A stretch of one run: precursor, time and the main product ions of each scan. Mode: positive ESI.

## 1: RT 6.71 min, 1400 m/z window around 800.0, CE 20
(118.098, 999)
(408.138, 61)
(408.167, 327)
(408.187, 394)

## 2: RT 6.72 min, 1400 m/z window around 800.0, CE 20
(408.150, 529)
(408.173, 999)

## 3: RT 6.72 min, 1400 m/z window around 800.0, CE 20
(408.163, 999)

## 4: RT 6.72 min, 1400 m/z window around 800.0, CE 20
(408.127, 154)
(408.167, 999)

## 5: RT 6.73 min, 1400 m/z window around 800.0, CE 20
(408.137, 272)
(408.158, 999)

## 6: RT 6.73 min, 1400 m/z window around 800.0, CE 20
(408.153, 809)
(408.172, 999)
(408.190, 523)

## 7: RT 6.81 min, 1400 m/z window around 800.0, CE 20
(127.047, 989)
(127.054, 999)

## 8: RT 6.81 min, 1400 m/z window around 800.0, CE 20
(127.047, 999)

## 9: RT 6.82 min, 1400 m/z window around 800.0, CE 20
(101.071, 999)

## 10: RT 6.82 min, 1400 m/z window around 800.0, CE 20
(101.070, 999)

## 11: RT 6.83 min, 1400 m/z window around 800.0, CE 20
(101.069, 999)

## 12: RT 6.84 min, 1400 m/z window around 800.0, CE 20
(101.071, 999)

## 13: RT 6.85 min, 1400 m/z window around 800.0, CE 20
(101.073, 999)

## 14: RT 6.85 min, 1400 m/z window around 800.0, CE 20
(136.074, 999)

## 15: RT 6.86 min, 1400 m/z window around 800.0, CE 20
(136.068, 826)
(136.073, 999)

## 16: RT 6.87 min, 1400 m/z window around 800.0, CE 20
(136.075, 999)

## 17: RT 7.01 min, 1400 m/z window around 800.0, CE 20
(111.056, 999)

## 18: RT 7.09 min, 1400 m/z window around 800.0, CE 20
(166.066, 999)

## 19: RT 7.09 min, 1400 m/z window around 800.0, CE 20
(166.061, 999)

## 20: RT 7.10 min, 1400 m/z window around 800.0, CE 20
(163.049, 505)
(163.055, 427)
(166.068, 999)
(308.115, 402)

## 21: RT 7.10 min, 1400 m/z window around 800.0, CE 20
(166.061, 999)

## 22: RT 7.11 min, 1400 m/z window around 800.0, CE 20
(166.063, 999)
(166.068, 597)
(308.100, 235)
(308.113, 522)
(308.131, 103)

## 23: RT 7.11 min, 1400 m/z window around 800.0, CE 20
(166.058, 620)
(166.066, 999)
(308.106, 454)
(308.118, 318)

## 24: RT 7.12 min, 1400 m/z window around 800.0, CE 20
(166.067, 999)

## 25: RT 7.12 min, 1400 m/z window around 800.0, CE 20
(166.065, 999)

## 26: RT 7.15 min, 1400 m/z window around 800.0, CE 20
(1447.422, 999)

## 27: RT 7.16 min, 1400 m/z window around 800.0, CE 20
(163.050, 630)
(163.057, 999)

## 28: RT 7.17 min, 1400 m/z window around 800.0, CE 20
(325.118, 999)
(325.126, 768)

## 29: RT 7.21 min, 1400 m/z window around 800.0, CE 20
(163.044, 988)
(163.050, 999)

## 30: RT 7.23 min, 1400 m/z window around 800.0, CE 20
(163.048, 999)

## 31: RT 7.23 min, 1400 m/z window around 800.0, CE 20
(217.120, 999)

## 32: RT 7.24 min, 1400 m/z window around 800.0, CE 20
(163.040, 248)
(163.049, 999)
(163.055, 532)

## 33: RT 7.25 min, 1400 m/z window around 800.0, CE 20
(163.049, 755)
(163.057, 999)

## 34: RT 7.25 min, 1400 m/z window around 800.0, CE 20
(163.054, 999)

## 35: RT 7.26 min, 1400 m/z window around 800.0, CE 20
(163.051, 999)

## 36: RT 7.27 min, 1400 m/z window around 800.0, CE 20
(163.053, 999)

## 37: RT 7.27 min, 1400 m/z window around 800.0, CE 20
(163.049, 999)

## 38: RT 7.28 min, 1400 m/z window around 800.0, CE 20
(166.101, 999)

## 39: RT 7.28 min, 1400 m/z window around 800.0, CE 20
(163.055, 999)

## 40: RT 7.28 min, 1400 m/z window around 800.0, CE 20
(166.093, 999)

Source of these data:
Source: Centella asiatica
Mass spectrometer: Waters Synapt-XS
Treatment: white fluorescent light
Extract: methanol
Material: callus
Callus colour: white
Method: HSS T3 C18 reversed phase, positive ESI, Synapt XS
Sample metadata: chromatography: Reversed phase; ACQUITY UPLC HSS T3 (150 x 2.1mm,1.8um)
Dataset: Reprogramming the metabolome of Centella asiatica (L.) Urban callus: Profiling of newly synthesized cryptic anthocyanins triggered by LED light exposure
Repository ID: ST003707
